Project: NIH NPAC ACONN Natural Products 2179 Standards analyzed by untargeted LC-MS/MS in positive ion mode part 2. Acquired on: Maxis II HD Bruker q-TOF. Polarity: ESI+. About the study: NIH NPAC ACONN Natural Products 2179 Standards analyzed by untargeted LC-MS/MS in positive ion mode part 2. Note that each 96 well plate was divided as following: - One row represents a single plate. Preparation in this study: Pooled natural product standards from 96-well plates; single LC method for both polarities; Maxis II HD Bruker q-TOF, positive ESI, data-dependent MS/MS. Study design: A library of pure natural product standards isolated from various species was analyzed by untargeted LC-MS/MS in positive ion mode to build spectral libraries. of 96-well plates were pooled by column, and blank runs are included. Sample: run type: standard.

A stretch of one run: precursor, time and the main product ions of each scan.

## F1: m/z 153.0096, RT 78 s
mz:
78.996,79.021,88.994,89.970,90.948,97.007,99.004,100.009,100.997,101.017,104.996,106.992,108.987,109.011,110.019,115.018,116.996,122.972,123.008,123.978,124.996,132.013,137.021,138.998,140.981,141.014,141.987,142.999
I(rel):
20,6,7,8,20,100,7,7,8,9,18,7,19,9,44,16,8,21,16,16,18,25,21,16,49,43,11,6

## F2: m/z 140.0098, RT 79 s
mz:
78.996,79.016,80.993,89.988,90.985,97.007,99.003,101.995,104.962,105.968,108.987,110.008,115.019,117.011,119.014,122.964,124.966,124.986,125.970,126.999
I(rel):
50,18,34,25,18,100,88,32,12,18,18,11,19,12,37,8,34,36,17,19

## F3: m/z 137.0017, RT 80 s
mz:
71.922,77.900,77.987,80.013,83.954,86.005,86.992,87.924,87.996,95.008,95.980,95.999,96.968,102.948,104.014,116.007,116.909,120.958,125.013
I(rel):
5,6,37,6,5,8,67,5,5,100,6,43,2,4,48,28,2,4,5

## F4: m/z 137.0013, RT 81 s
mz:
74.961,76.997,77.987,78.969,79.022,83.019,85.977,86.005,86.993,87.895,87.928,87.995,89.094,95.009,95.999,97.007,98.948,102.954,103.926,104.014,109.986,116.007,116.993,120.961,122.966,125.011,134.976
I(rel):
3,8,27,4,9,5,5,13,81,1,5,6,4,100,76,16,2,2,2,23,4,8,4,3,3,5,3

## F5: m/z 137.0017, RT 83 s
mz:
69.980,71.007,76.975,77.989,78.010,78.996,82.997,85.954,86.003,86.992,87.076,90.984,94.879,95.008,95.093,95.999,96.996,97.010,99.004,100.011,101.996,104.013,105.005,108.009,109.007,113.021,115.018,116.008
I(rel):
4,3,4,26,3,3,5,3,31,100,3,3,9,66,4,34,4,9,7,6,3,28,9,4,5,3,3,8

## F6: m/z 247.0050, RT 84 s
mz:
78.998,90.903,97.016,105.072,108.914,109.977,118.016,125.000,126.928,127.000,127.990,139.996,140.997,143.012,143.983,150.966,153.896,153.944,159.007,166.994,168.916,168.991,171.903,182.019,186.928,187.002,189.912,204.940
I(rel):
3,12,4,5,12,9,3,21,6,9,5,4,27,68,24,3,24,3,100,6,33,21,43,6,46,47,3,6

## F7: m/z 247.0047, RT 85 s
mz:
72.892,74.929,90.901,97.010,99.003,108.912,108.989,109.980,118.915,125.000,135.931,141.002,143.012,143.981,152.952,153.892,157.010,159.008,160.011,168.919,168.991,171.904,186.929,187.004,189.914,204.936,228.928,236.984
I(rel):
4,4,16,10,16,11,4,8,4,28,5,10,43,23,4,26,4,100,5,22,26,45,32,60,14,4,6,3

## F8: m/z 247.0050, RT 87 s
mz:
79.021,90.904,97.006,99.004,103.056,108.915,122.965,125.002,125.972,126.926,139.175,140.996,143.012,143.983,153.895,159.007,166.947,168.917,168.991,171.905,171.980,176.972,186.928,187.003,188.925,189.914,204.938,247.006
I(rel):
4,13,6,5,3,7,3,37,4,10,6,25,58,40,26,100,4,15,24,31,5,4,52,84,5,14,7,5

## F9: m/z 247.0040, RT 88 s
mz:
90.901,97.006,98.999,108.911,117.012,117.916,124.008,125.002,125.979,127.987,139.002,140.996,143.012,143.983,144.943,153.893,157.008,159.007,168.920,168.991,169.988,171.904,171.938,172.904,186.928,187.003,189.918,204.936
I(rel):
20,6,6,4,3,3,5,18,8,4,3,23,57,18,3,30,5,100,13,24,6,53,4,4,54,56,14,8

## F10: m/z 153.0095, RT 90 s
mz:
78.994,79.020,88.991,90.981,97.006,101.014,101.129,104.996,106.973,107.943,108.988,109.007,110.021,110.044,118.018,118.991,122.968,123.005,127.005,132.017,136.966,139.001,140.979,141.017,141.990,142.989,143.162,150.966
I(rel):
63,11,21,6,100,6,9,34,5,4,28,11,9,10,12,4,8,40,16,9,6,16,34,46,8,10,6,6

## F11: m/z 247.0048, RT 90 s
mz:
79.021,87.906,90.904,95.053,105.920,109.982,123.013,125.000,125.973,126.995,133.099,140.996,143.013,143.983,144.009,153.893,153.964,159.006,168.918,168.990,171.906,177.015,186.928,187.001,188.925,189.913,191.910,204.931
I(rel):
5,4,15,4,3,5,4,16,4,3,3,14,24,39,6,26,4,100,25,33,46,6,57,48,3,12,3,3

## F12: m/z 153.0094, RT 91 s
mz:
72.935,74.930,78.996,90.948,97.008,99.014,100.996,101.012,101.098,102.976,104.994,106.973,109.012,110.022,118.016,122.970,123.008,125.001,125.987,132.015,134.922,134.971,138.935,140.006,140.977,141.017,141.987,142.999
I(rel):
10,7,28,6,100,6,12,8,10,5,17,4,21,26,6,19,23,8,7,5,5,5,5,7,12,21,13,5

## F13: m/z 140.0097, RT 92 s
mz:
78.996,88.990,97.007,99.002,101.995,108.995,109.998,110.987,115.008,119.015,122.974,124.967,131.995,133.004
I(rel):
22,27,100,24,9,17,13,10,15,14,31,46,13,19

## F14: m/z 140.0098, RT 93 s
mz:
78.998,79.023,88.969,94.985,96.989,97.009,99.002,101.996,110.009,110.989,115.018,118.985,122.949,124.965,125.003,126.979,127.957
I(rel):
7,19,7,11,6,100,23,10,25,7,6,6,10,25,13,11,6

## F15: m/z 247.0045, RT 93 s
mz:
79.039,90.904,93.984,99.004,108.913,109.979,115.949,123.004,125.001,125.972,127.988,134.956,140.997,143.011,143.983,152.884,153.895,157.010,159.007,161.015,168.919,168.991,171.905,186.926,187.001,188.927,189.914,204.945
I(rel):
4,11,5,6,9,6,3,3,16,10,5,3,11,33,48,3,33,7,100,7,26,26,31,32,72,3,9,4

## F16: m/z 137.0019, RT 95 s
mz:
76.997,77.983,78.006,85.979,86.004,86.993,87.918,87.994,95.009,95.999,99.003,102.951,104.013,108.998,110.133,116.005,116.987,120.961,125.012,129.935
I(rel):
10,18,4,2,27,85,3,28,100,74,5,3,57,5,2,2,3,9,4,2

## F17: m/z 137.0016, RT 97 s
mz:
74.007,77.003,77.989,78.994,79.021,79.968,80.003,85.960,86.003,86.993,87.926,87.998,88.023,88.991,89.018,91.936,91.979,92.872,95.010,95.999,97.004,99.005,102.968,104.014,106.998,116.001,116.908,118.988
I(rel):
4,7,46,8,3,5,3,4,25,99,11,9,3,4,3,5,3,4,95,100,14,9,3,57,4,5,3,3

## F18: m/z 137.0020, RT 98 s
mz:
77.883,77.988,78.992,86.002,86.993,88.020,88.958,88.992,90.005,95.009,95.087,95.998,97.008,102.952,102.971,103.992,104.014,104.096,107.001,108.014,116.004,116.995,119.920,120.960,125.013
I(rel):
6,29,6,29,100,6,2,3,6,99,6,94,4,17,3,12,100,5,5,4,21,5,4,5,3

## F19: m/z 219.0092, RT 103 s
mz:
89.999,91.076,100.929,120.088,122.971,122.989,125.976,126.960,129.070,134.953,137.947,140.998,141.990,142.972,143.019,143.927,143.983,144.988,145.977,146.998,156.964,157.012,158.957,159.007,168.950,177.008,196.951,219.010
I(rel):
3,4,2,3,2,4,4,2,2,7,4,24,3,2,3,2,34,3,4,2,3,4,9,100,2,2,2,5

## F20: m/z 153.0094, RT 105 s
mz:
78.996,79.020,88.982,90.950,90.978,97.007,101.014,104.958,104.997,105.992,108.990,109.012,110.019,118.015,118.982,120.989,122.967,123.009,124.985,127.002,132.012,133.009,139.000,140.980,141.017,141.989,142.994,150.965
I(rel):
38,12,7,13,10,100,7,4,14,6,5,11,21,7,8,5,6,41,7,4,5,4,10,20,27,11,6,5

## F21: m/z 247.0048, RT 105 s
mz:
79.006,87.902,90.905,92.900,98.061,110.908,117.915,124.086,125.003,126.925,138.998,140.996,142.970,143.012,143.983,153.896,153.974,159.008,164.981,168.916,168.993,171.904,171.982,186.929,187.001,189.919,204.942,231.100
I(rel):
8,3,6,4,3,3,3,3,19,5,5,16,3,34,29,30,4,100,3,26,30,41,3,38,50,4,3,3

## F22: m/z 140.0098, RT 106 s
mz:
78.995,80.992,88.990,97.008,98.973,99.001,101.988,106.989,117.014,118.999,119.017,123.926,124.970,124.999,135.971
I(rel):
34,18,19,100,6,30,7,7,20,23,13,4,4,11,5

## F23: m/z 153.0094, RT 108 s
mz:
76.963,78.996,87.909,88.966,88.992,90.980,97.009,99.016,101.014,102.981,105.959,106.973,107.057,108.990,109.010,110.019,114.006,115.019,118.016,122.978,123.007,132.012,137.924,138.999,140.977,141.017,141.988,150.967
I(rel):
5,32,3,5,6,5,100,4,6,4,3,5,4,10,3,21,3,4,19,8,11,11,4,11,25,13,4,7

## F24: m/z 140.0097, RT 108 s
mz:
69.985,78.996,80.947,88.992,92.989,97.007,98.004,99.004,101.992,102.992,106.966,107.960,109.940,117.013,118.017,124.965,125.000,127.950,129.013,131.996
I(rel):
10,100,6,11,13,53,15,90,11,22,13,9,13,27,8,36,14,9,18,16

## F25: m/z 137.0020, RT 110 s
mz:
71.006,74.013,77.002,77.988,79.019,85.889,86.003,86.993,87.999,89.941,91.941,91.984,94.924,95.009,95.998,96.973,96.999,99.004,100.988,101.903,102.950,104.013,113.066,116.005,116.995,118.137,118.948,125.015
I(rel):
2,6,7,31,9,3,21,94,15,3,3,3,2,100,87,3,10,3,2,2,5,42,4,17,3,2,2,8

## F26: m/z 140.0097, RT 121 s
mz:
69.986,76.963,78.995,80.993,86.999,88.990,90.990,91.953,92.948,97.003,98.011,99.006,104.960,110.008,119.008,122.972,123.998,124.958,124.984,125.975,127.951,133.008
I(rel):
21,12,87,51,22,46,14,13,19,100,11,45,8,51,31,24,25,29,13,9,12,25

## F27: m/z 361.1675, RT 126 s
mz:
79.020,80.027,91.053,105.072,128.062,129.069,130.072,131.085,141.071,142.078,143.085,145.104,155.085,156.095,157.102,170.109,173.060,183.113,185.133,187.075,199.112,211.114,217.123,229.123,247.133,248.135,265.143,301.109
I(rel):
100,4,3,4,7,13,4,5,4,9,22,3,7,10,8,7,12,3,37,15,4,5,4,32,36,4,9,3

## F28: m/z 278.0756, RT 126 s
mz:
95.009,116.004,117.979,123.115,128.064,129.070,134.979,141.070,142.076,143.083,145.063,152.989,155.089,157.105,163.061,169.062,171.000,171.125,177.022,183.117,184.125,185.134,191.055,204.143,211.116,212.996,216.070,239.067
I(rel):
42,15,17,17,21,44,100,19,27,17,15,66,47,14,26,15,44,15,15,18,18,16,17,16,49,22,15,21

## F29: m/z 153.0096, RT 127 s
mz:
74.930,78.996,80.994,81.018,88.985,90.980,93.006,97.009,100.010,100.865,101.011,104.957,104.993,106.972,108.988,109.011,110.015,115.020,118.016,122.968,123.007,126.999,132.012,139.004,140.981,141.016,141.985,150.958
I(rel):
18,41,11,8,9,23,8,100,9,19,11,14,38,11,10,10,22,14,29,11,28,14,9,13,57,96,39,11

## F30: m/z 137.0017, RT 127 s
mz:
74.987,76.998,77.916,77.987,78.991,85.907,86.002,86.993,87.123,87.999,88.992,95.008,95.033,95.999,96.031,97.002,99.003,99.985,104.013,108.013,108.989,109.145,110.002,116.003,116.120,118.992,125.010,134.981
I(rel):
5,7,3,4,3,2,23,85,6,3,2,100,4,87,6,10,8,3,60,3,2,3,3,9,4,3,2,2
